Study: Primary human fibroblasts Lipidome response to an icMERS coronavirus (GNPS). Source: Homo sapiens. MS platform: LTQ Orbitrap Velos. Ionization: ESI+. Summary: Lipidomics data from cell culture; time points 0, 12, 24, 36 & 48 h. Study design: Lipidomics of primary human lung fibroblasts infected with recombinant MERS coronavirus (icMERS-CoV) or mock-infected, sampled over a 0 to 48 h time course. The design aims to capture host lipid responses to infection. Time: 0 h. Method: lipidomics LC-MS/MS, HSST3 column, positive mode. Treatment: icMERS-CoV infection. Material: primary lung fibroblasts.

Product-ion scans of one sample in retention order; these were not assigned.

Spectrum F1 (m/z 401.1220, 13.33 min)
top [50-100%]: [201.0594 / 329.1338 / 383.2047]
high [15-50%]: [235.0904 / 255.0922 / 300.1534 / 311.1401]
mid [4-15%]: [129.0311 / 265.1335 / 301.2135 / 343.2708 / 365.2351 / 369.3075 / 382.2790]

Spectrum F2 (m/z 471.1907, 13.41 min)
top [50-100%]: [384.1364]
high [15-50%]: [383.1888 / 385.0648]
mid [4-15%]: [235.0859 / 236.0816 / 402.1336 / 471.1904]

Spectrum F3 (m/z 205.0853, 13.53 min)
top [50-100%]: [144.9980 / 149.1108 / 187.2271]
high [15-50%]: [121.0656 / 135.1538 / 163.1799]
mid [4-15%]: [107.1370 / 123.1544 / 145.9451 / 157.0526 / 161.2052]

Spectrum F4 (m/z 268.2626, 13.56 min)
top [50-100%]: [212.1259]
high [15-50%]: [155.0212 / 211.1404 / 250.1851]
mid [4-15%]: [98.9860 / 149.0089 / 156.0936 / 232.2299 / 251.2800]

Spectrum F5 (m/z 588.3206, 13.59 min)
top [50-100%]: [420.2752 / 421.2582 / 477.2948 / 571.3564]
high [15-50%]: [135.0405 / 419.2600 / 476.2947 / 553.3526]
mid [4-15%]: [136.0318 / 191.0640 / 266.1005 / 328.2052 / 459.2866 / 570.4775]

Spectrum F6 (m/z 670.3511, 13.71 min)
top [50-100%]: [538.8804 / 631.9020]
high [15-50%]: [531.8576]
mid [4-15%]: [287.1648 / 301.1793 / 450.3428 / 464.2502 / 487.3351 / 607.2452 / 652.8069]

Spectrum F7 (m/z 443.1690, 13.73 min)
top [50-100%]: [425.2312]
mid [4-15%]: [145.0783 / 235.0569 / 277.0993 / 355.2682 / 383.1914 / 385.2904 / 387.1295 / 401.1778 / 411.3356 / 426.2087]

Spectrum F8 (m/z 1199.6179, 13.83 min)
top [50-100%]: [1141.6420]
high [15-50%]: [1051.5343]
mid [4-15%]: [651.5066 / 669.3179 / 729.5873 / 801.7085 / 851.4774 / 941.6146 / 982.9725 / 1007.6160 / 1069.7263 / 1097.8864 / 1123.5369]

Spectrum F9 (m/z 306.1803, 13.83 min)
top [50-100%]: [306.1804]
high [15-50%]: [213.2401]
mid [4-15%]: [91.0541 / 92.0574 / 212.2366 / 222.1230 / 223.1071]

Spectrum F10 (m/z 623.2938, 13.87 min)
top [50-100%]: [512.2976]
high [15-50%]: [420.2920 / 511.3040]
mid [4-15%]: [135.0567 / 227.1096 / 228.0549 / 419.2805 / 513.0408 / 605.5034 / 606.4893 / 614.5894]

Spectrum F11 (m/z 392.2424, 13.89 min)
top [50-100%]: [307.1835 / 308.1859 / 392.2436]
high [15-50%]: [306.1801]

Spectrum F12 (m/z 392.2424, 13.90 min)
top [50-100%]: [307.2479 / 308.2243]
high [15-50%]: [306.2638 / 374.3533]
mid [4-15%]: [309.1906 / 363.3750 / 364.3366]

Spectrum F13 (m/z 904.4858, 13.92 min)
top [50-100%]: [501.3020 / 687.4354 / 827.5355]
high [15-50%]: [241.1253 / 255.1266 / 301.1608 / 441.2784 / 487.3207 / 627.3817 / 641.3759 / 701.5131 / 815.5089]
mid [4-15%]: [387.2260 / 573.3434]

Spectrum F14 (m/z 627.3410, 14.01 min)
top [50-100%]: [591.2695]
high [15-50%]: [135.0798 / 136.0833]
mid [4-15%]: [143.0877 / 210.0093 / 229.0805 / 230.0814 / 330.0536 / 343.1380 / 363.1434 / 381.1498 / 489.3186 / 492.1314 / 559.3624]

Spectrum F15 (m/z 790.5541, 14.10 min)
top [50-100%]: [227.1998]
mid [4-15%]: [133.0854 / 605.5482]

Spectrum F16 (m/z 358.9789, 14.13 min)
top [50-100%]: [165.0741 / 209.1503]
high [15-50%]: [89.0945 / 133.0765 / 177.1462 / 191.1128 / 253.1870 / 271.1334 / 315.2478 / 341.2629]
mid [4-15%]: [121.1329 / 283.0712 / 340.4041 / 342.1965]

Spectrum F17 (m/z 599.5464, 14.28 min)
top [50-100%]: [460.4403 / 487.4521]
mid [4-15%]: [140.0696 / 348.2853 / 486.5466 / 488.2185]

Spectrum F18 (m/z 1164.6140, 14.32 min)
top [50-100%]: [501.3424 / 687.4432 / 701.5151 / 887.5999 / 901.6609 / 1087.6919 / 1147.6709]
high [15-50%]: [301.2583 / 315.1980 / 515.3630 / 1015.7264]
mid [4-15%]: [487.4303 / 715.4661 / 1029.6641]

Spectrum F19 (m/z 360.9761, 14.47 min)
top [50-100%]: [116.0526]
high [15-50%]: [231.9700 / 360.9766]
mid [4-15%]: [117.0561 / 118.0484 / 229.9723 / 241.9658]

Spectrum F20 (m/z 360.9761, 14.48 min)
top [50-100%]: [116.0565 / 343.3045]
high [15-50%]: [117.0433 / 259.2068 / 342.3414]
mid [4-15%]: [88.1075 / 191.2376 / 285.1046 / 287.2085 / 301.3510 / 305.3331 / 319.3023 / 325.3895 / 327.0944]

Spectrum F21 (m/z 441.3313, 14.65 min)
top [50-100%]: [423.3432 / 424.3521]
high [15-50%]: [241.1375 / 381.1858 / 383.2668 / 391.9962 / 400.2134 / 409.2593]
mid [4-15%]: [255.2504 / 283.2372 / 319.2136 / 367.2227 / 405.3441 / 422.4252]

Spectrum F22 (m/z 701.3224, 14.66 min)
top [50-100%]: [684.3820]
high [15-50%]: [534.2750 / 683.7128]
mid [4-15%]: [685.1377]

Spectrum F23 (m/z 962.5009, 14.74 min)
top [50-100%]: [493.3316 / 777.4980]
high [15-50%]: [945.6083]
mid [4-15%]: [209.1205 / 778.3602 / 944.5569]

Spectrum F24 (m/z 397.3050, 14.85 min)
top [50-100%]: [379.3087]
high [15-50%]: [163.0770 / 337.3373]
mid [4-15%]: [267.2488 / 275.2946 / 309.3073 / 339.2871 / 351.2844 / 353.2976 / 361.3769 / 365.2731 / 369.3394 / 378.3580 / 380.3366]

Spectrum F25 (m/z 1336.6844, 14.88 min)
top [50-100%]: [873.5518 / 887.5653 / 1073.6467 / 1259.8083]
high [15-50%]: [487.4153 / 501.4317 / 673.5205 / 687.5004 / 859.5499 / 1059.7075 / 1201.8152]
mid [4-15%]: [301.1337 / 701.4548 / 1015.6608]

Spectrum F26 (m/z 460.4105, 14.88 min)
top [50-100%]: [460.4106]
high [15-50%]: [140.1428]
mid [4-15%]: [321.2747 / 347.2898 / 348.2856]

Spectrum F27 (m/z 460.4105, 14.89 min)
top [50-100%]: [348.3069]
high [15-50%]: [321.2784 / 442.4019 / 443.3156 / 451.4965]
mid [4-15%]: [140.1042 / 347.3108 / 404.2589]

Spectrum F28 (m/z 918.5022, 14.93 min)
top [50-100%]: [501.3385 / 641.4454 / 701.4537]
high [15-50%]: [255.1551 / 301.2474 / 315.2436 / 401.2593 / 441.2968 / 455.3248 / 515.3288 / 587.3818 / 655.3998 / 829.4845 / 841.5509]

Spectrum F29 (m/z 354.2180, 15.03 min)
top [50-100%]: [202.1106 / 336.2760]
high [15-50%]: [201.1597 / 318.2694 / 337.2945]
mid [4-15%]: [136.0201 / 159.1274 / 161.0967 / 175.1261 / 219.1531 / 228.1850 / 248.2776 / 296.1797 / 300.1967]

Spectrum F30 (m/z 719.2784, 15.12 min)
top [50-100%]: [701.6427]
high [15-50%]: [702.6570]
mid [4-15%]: [547.4345 / 608.9692 / 629.5210 / 639.4800 / 643.4851 / 659.4668 / 660.5190 / 661.5543 / 683.5834 / 684.6233 / 687.5331 / 700.6827]

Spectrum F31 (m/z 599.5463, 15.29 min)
top [50-100%]: [460.4465 / 487.4753]
mid [4-15%]: [140.0827 / 348.3338 / 486.5564]

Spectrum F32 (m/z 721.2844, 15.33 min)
top [50-100%]: [661.4618 / 703.5132 / 704.5149]
high [15-50%]: [662.3806 / 702.4874]
mid [4-15%]: [493.4005 / 494.3417 / 534.3626 / 535.3860 / 663.5354 / 676.6667 / 684.5094 / 685.4384 / 689.4552]

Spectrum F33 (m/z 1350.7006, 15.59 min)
top [50-100%]: [687.4586 / 701.4895 / 887.5406 / 1073.6523 / 1087.6667 / 1273.7313]
high [15-50%]: [301.1847 / 487.3397 / 501.3674 / 873.5690 / 901.6268 / 1201.7950 / 1215.5839]
mid [4-15%]: [673.4144]

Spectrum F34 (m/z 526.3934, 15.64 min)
top [50-100%]: [509.4466]
high [15-50%]: [227.2107 / 385.3435]
mid [4-15%]: [508.5150]

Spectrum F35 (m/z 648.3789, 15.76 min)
top [50-100%]: [537.3798 / 631.4921]
high [15-50%]: [536.4120 / 555.4491 / 630.6075]
mid [4-15%]: [135.0430 / 420.3303 / 421.3427 / 535.4278 / 545.6983 / 546.5212 / 563.4799 / 564.4754 / 613.4767]

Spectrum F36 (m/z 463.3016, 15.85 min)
top [50-100%]: [185.1067 / 370.7547 / 405.2698 / 445.4231 / 446.2559]
high [15-50%]: [186.1065 / 386.2862]
mid [4-15%]: [115.0314 / 301.2797 / 302.2412 / 362.3636 / 376.3485 / 403.3634 / 444.3875]

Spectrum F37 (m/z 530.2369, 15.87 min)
top [50-100%]: [513.3161 / 521.3324]
high [15-50%]: [427.3198 / 512.5737 / 521.9774]
mid [4-15%]: [315.1937 / 336.3417 / 401.2284 / 404.3134 / 472.4226 / 498.4770 / 511.4879]

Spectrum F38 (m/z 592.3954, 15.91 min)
top [50-100%]: [575.4808]
high [15-50%]: [463.3118 / 574.4715]
mid [4-15%]: [235.1460 / 277.2608 / 278.2145 / 279.2289 / 322.2752 / 462.3382]

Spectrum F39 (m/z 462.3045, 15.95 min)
top [50-100%]: [185.1419 / 445.2856]
high [15-50%]: [301.1909 / 385.3064 / 444.2327]
mid [4-15%]: [115.0795 / 199.1745]

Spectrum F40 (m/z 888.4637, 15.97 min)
top [50-100%]: [493.3106 / 777.5303 / 871.6835]
high [15-50%]: [227.1978 / 325.3319 / 703.5210 / 737.5764 / 870.7341]
mid [4-15%]: [569.4651 / 789.1663 / 801.7185 / 828.6497 / 853.1967 / 854.1853]

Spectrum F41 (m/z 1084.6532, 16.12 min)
top [50-100%]: [1067.7151]
high [15-50%]: [963.6265]
mid [4-15%]: [329.1567 / 477.2955 / 1067.0590]

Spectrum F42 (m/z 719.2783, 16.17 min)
top [50-100%]: [591.3694 / 701.6733 / 710.3416]
high [15-50%]: [581.6287 / 661.5836 / 674.7074 / 683.4788 / 684.6591 / 686.4009 / 700.6562 / 702.6045 / 711.1217]
mid [4-15%]: [603.9653 / 688.5990]

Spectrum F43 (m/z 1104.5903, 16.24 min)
top [50-100%]: [641.4901 / 687.4548 / 887.5210]
high [15-50%]: [301.1665 / 441.3026 / 487.2875 / 501.3270 / 587.4023 / 627.4197 / 701.4298 / 827.5957 / 841.5214 / 1015.6656 / 1027.6895]

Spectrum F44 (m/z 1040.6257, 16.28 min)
top [50-100%]: [1023.6572]
high [15-50%]: [919.6035]
mid [4-15%]: [329.1893 / 477.2863]

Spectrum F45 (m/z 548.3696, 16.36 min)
top [50-100%]: [531.4285]
high [15-50%]: [418.2596 / 530.4734]
mid [4-15%]: [417.2709 / 419.2603]

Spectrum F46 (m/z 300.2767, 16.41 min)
top [50-100%]: [300.2764]
high [15-50%]: [140.1428]
mid [4-15%]: [263.7320]
low [0-4%]: [282.3148]

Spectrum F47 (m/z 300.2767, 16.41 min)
top [50-100%]: [140.1216 / 263.8221]
high [15-50%]: [282.2733 / 291.9138]
mid [4-15%]: [141.1450 / 244.2248 / 254.2806]

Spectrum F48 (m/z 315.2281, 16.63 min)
top [50-100%]: [233.1873 / 297.2948]
high [15-50%]: [133.0944 / 165.1328 / 209.1506 / 245.2442 / 255.2521 / 259.2379 / 269.2630 / 298.2752]
mid [4-15%]: [227.2319 / 241.2380 / 279.3411 / 287.3345]

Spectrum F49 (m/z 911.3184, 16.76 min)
top [50-100%]: [893.6219]
high [15-50%]: [789.6205 / 894.5924]
mid [4-15%]: [788.6217 / 790.6423 / 892.6592]

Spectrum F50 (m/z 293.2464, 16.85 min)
top [50-100%]: [257.2256 / 293.2444]
high [15-50%]: [275.2362]
mid [4-15%]: [95.0854 / 109.1009 / 121.1008 / 123.1164 / 135.1165 / 137.0957 / 147.1165 / 149.1321 / 175.1476 / 201.1633 / 231.2099]

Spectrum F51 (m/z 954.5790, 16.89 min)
top [50-100%]: [937.6683]
high [15-50%]: [833.6049]
mid [4-15%]: [832.6259 / 936.6995]

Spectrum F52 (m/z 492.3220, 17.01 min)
top [50-100%]: [379.2676 / 380.2715]
mid [4-15%]: [133.0852 / 225.1440 / 341.1371]

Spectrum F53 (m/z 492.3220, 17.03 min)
top [50-100%]: [475.3518]
high [15-50%]: [379.3127 / 380.3002 / 474.4952 / 483.8934]
mid [4-15%]: [484.5245]

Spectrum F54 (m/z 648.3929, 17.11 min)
top [50-100%]: [487.2856 / 571.3760 / 631.4326]
high [15-50%]: [185.1191 / 301.1598 / 371.2430 / 385.2744]
mid [4-15%]: [508.5375 / 535.4739 / 536.4757]

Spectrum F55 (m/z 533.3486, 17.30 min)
top [50-100%]: [515.4985 / 516.4148]
high [15-50%]: [390.3176 / 392.3740 / 475.4648 / 477.3883 / 524.8386]
mid [4-15%]: [255.2892 / 473.3345 / 474.5166 / 497.5357 / 498.6010 / 501.3837 / 514.6281]

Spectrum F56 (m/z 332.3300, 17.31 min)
top [50-100%]: [136.1228 / 314.2528 / 315.2173]
high [15-50%]: [91.1117 / 240.2893 / 290.3510 / 296.2666]
mid [4-15%]: [116.1135 / 119.1069 / 122.0999 / 287.2772 / 297.2299 / 300.2871 / 304.2977]

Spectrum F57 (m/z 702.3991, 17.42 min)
top [50-100%]: [535.3282 / 685.4451]
high [15-50%]: [475.2742 / 643.3365]
mid [4-15%]: [191.0049 / 255.2001 / 327.1810 / 493.2924 / 503.3322 / 667.4705 / 686.2498]

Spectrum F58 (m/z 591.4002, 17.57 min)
top [50-100%]: [533.3298 / 574.4781]
mid [4-15%]: [573.5326]

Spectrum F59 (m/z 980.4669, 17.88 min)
top [50-100%]: [493.2901 / 777.4822 / 795.4736]
high [15-50%]: [511.2795]
mid [4-15%]: [227.0758 / 737.3579 / 945.6869 / 963.7266]

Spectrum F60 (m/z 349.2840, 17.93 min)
top [50-100%]: [331.2215]
mid [4-15%]: [109.0529 / 123.0795 / 149.1118 / 151.0715 / 191.1705 / 233.1181 / 247.1088 / 291.2675 / 303.2912 / 313.3055 / 317.2565 / 330.3846 / 332.2400]

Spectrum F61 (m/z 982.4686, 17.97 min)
top [50-100%]: [135.0798 / 149.0227]
high [15-50%]: [193.0480 / 209.1160 / 217.0856 / 229.0787 / 235.0965]
mid [4-15%]: [107.0488 / 199.0739 / 218.0879 / 325.1757 / 341.0626 / 359.0793 / 401.1181]

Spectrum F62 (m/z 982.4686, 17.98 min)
top [50-100%]: [493.3098 / 777.4956 / 797.4451]
high [15-50%]: [494.2767 / 495.2762 / 513.2954 / 779.4781 / 896.5154]
mid [4-15%]: [229.0743 / 512.4160 / 778.5435 / 796.5048 / 964.8214 / 965.6176]

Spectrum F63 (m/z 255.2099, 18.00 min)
top [50-100%]: [199.0956]
high [15-50%]: [145.0611 / 159.0911 / 171.0954 / 185.0298 / 213.1185 / 237.1684]
mid [4-15%]: [131.0350 / 147.0854 / 157.1187 / 173.1250 / 195.0941 / 219.1425 / 227.1385]

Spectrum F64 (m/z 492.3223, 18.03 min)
top [50-100%]: [475.3621]
mid [4-15%]: [392.7349 / 436.3199 / 474.5685 / 476.0172 / 483.9848]

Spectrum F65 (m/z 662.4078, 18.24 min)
top [50-100%]: [185.1064 / 315.1631 / 385.2691 / 501.3204 / 585.4162]
high [15-50%]: [645.4303]
mid [4-15%]: [199.0969 / 301.2253 / 644.6217]

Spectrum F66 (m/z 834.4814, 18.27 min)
top [50-100%]: [487.2696 / 571.4014 / 635.4472 / 673.4026 / 757.5254]
high [15-50%]: [185.0875 / 301.1281 / 371.2513 / 385.2698 / 557.4047 / 817.6582]
mid [4-15%]: [287.1394 / 615.3857 / 699.5569]

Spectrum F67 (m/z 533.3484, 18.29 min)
top [50-100%]: [515.4429 / 516.4932]
high [15-50%]: [255.2690 / 392.6736 / 399.3027 / 436.7493 / 473.3844 / 475.3846 / 477.3169 / 497.4353 / 501.4245 / 508.0100 / 514.4438 / 524.7404]

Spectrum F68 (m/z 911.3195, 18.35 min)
top [50-100%]: [893.6594]
high [15-50%]: [643.5184 / 644.6740 / 892.7445 / 894.6665]
mid [4-15%]: [531.3667 / 683.5603 / 701.5664 / 759.7114 / 789.5302 / 824.8414 / 851.5823 / 875.0433 / 878.8821]

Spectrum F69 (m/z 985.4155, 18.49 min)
top [50-100%]: [949.5901 / 950.5803 / 968.5323]
high [15-50%]: [818.4744]
mid [4-15%]: [534.2488 / 951.3591]

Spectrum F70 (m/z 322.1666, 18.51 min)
top [50-100%]: [265.1320 / 303.2578 / 304.2159 / 305.2607]
high [15-50%]: [209.2035 / 252.1992 / 263.2455 / 287.3316 / 308.2253]
mid [4-15%]: [151.1780 / 221.1501 / 239.0770 / 279.2267 / 286.2978]

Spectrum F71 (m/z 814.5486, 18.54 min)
top [50-100%]: [797.5562]
high [15-50%]: [255.1884 / 703.4304]

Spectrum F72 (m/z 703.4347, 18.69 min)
top [50-100%]: [685.6067 / 686.5657]
high [15-50%]: [503.3662]
mid [4-15%]: [504.3473 / 684.6959 / 694.9911]

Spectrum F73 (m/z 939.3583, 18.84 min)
top [50-100%]: [392.1495 / 407.1601 / 939.3599]
mid [4-15%]: [375.1230 / 390.1353 / 391.1559 / 393.1556 / 422.1842 / 638.2515 / 834.3150 / 922.3329]
low [0-4%]: [637.2444]

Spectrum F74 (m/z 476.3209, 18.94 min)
top [50-100%]: [213.2047]
high [15-50%]: [287.1855 / 399.3108 / 420.2769 / 459.3513]
mid [4-15%]: [101.0478 / 419.3236 / 458.6624 / 467.2726]

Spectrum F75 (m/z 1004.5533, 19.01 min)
top [50-100%]: [255.1835 / 987.6888]
high [15-50%]: [777.4927]
mid [4-15%]: [269.2424 / 271.1971 / 387.3160 / 493.2721 / 535.3843 / 819.3335 / 986.7629]

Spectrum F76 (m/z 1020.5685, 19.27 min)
top [50-100%]: [571.3794 / 673.3894 / 757.5219 / 859.4944 / 943.6104]
high [15-50%]: [287.1374 / 371.2725 / 473.2799 / 487.2605 / 557.3693 / 743.5515 / 801.5573 / 885.5427]
mid [4-15%]: [301.1874]

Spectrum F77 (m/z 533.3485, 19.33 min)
top [50-100%]: [392.3261 / 515.4282]
high [15-50%]: [399.2786 / 473.4239 / 475.4805 / 497.4091 / 503.2948 / 514.5671 / 516.4121 / 524.9404]
mid [4-15%]: [421.4156 / 474.3735 / 477.4120 / 501.3448]

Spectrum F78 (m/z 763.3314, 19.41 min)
top [50-100%]: [578.6841]
high [15-50%]: [745.3732]
mid [4-15%]: [184.1287 / 577.7592 / 613.4000 / 703.4427 / 704.5195 / 705.5535 / 707.3943 / 727.7303 / 728.5741 / 731.6294 / 746.6318 / 754.0176]

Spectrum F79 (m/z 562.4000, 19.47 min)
top [50-100%]: [544.5327 / 545.5131]
high [15-50%]: [502.4768 / 504.4650 / 530.4816 / 543.5556 / 553.4797]
mid [4-15%]: [394.1911 / 475.3983 / 501.3601 / 503.4774 / 526.6153 / 527.5565 / 551.0715]

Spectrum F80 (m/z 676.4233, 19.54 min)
top [50-100%]: [199.1263 / 315.1595 / 399.2914 / 515.3083 / 599.4170]
high [15-50%]: [659.4927]
mid [4-15%]: [658.8045]

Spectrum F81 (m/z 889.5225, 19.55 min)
top [50-100%]: [281.2469 / 282.2499]
high [15-50%]: [133.0851]
mid [4-15%]: [134.0884 / 177.1135 / 184.0735 / 298.0343 / 363.1484 / 783.4080]

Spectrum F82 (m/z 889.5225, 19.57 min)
top [50-100%]: [872.6500]
high [15-50%]: [281.2152 / 282.1845 / 871.5997]
mid [4-15%]: [413.3979 / 705.3260 / 807.8180 / 828.6661 / 829.6963 / 831.5707 / 845.4814 / 853.6908 / 854.5564 / 857.6927]

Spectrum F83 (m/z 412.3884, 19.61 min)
top [50-100%]: [394.3755 / 395.3030]
high [15-50%]: [271.1367 / 272.1743 / 352.3270 / 393.4282]
mid [4-15%]: [269.1081 / 283.1521 / 290.3169 / 336.3486 / 353.3389 / 354.3237 / 356.0277 / 367.3672]

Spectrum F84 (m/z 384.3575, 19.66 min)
top [50-100%]: [227.1204 / 348.3063 / 366.2785 / 367.2891]
high [15-50%]: [326.3280]
mid [4-15%]: [218.1088 / 228.0886 / 255.2263 / 273.1534 / 310.3154 / 324.3411 / 338.3683 / 349.2456 / 352.2457]

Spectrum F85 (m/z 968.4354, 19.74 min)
top [50-100%]: [419.2845 / 534.2937 / 778.4514 / 818.5336]
high [15-50%]: [325.2625 / 457.2953 / 475.3351 / 518.4182 / 703.5188 / 741.4929 / 873.5444 / 891.6383 / 908.5541 / 950.6605]

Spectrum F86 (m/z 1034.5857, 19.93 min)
top [50-100%]: [571.3643 / 687.4157 / 757.5085 / 771.4581 / 873.5239 / 957.5826]
high [15-50%]: [301.1040 / 371.2068 / 385.2234 / 487.2656 / 501.2891 / 585.4709 / 815.4203]
mid [4-15%]: [557.3665]

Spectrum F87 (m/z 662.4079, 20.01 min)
top [50-100%]: [213.1232 / 399.3016 / 473.2685 / 585.4032]
high [15-50%]: [287.1287]
mid [4-15%]: [527.3157 / 644.6458 / 645.4777]

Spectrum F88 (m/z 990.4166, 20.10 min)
top [50-100%]: [931.5223 / 932.5369]
high [15-50%]: [973.7180]
mid [4-15%]: [281.2580 / 972.9653]

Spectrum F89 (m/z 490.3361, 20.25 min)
top [50-100%]: [213.1088 / 473.3286]
high [15-50%]: [301.1280 / 413.2896]
mid [4-15%]: [115.0346 / 471.3958]

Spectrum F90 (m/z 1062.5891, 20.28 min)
top [50-100%]: [1045.4332]
mid [4-15%]: [585.3995 / 1046.2819]

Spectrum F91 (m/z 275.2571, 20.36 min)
top [50-100%]: [107.0875]
high [15-50%]: [89.0726]
mid [4-15%]: [191.1333 / 257.2750]
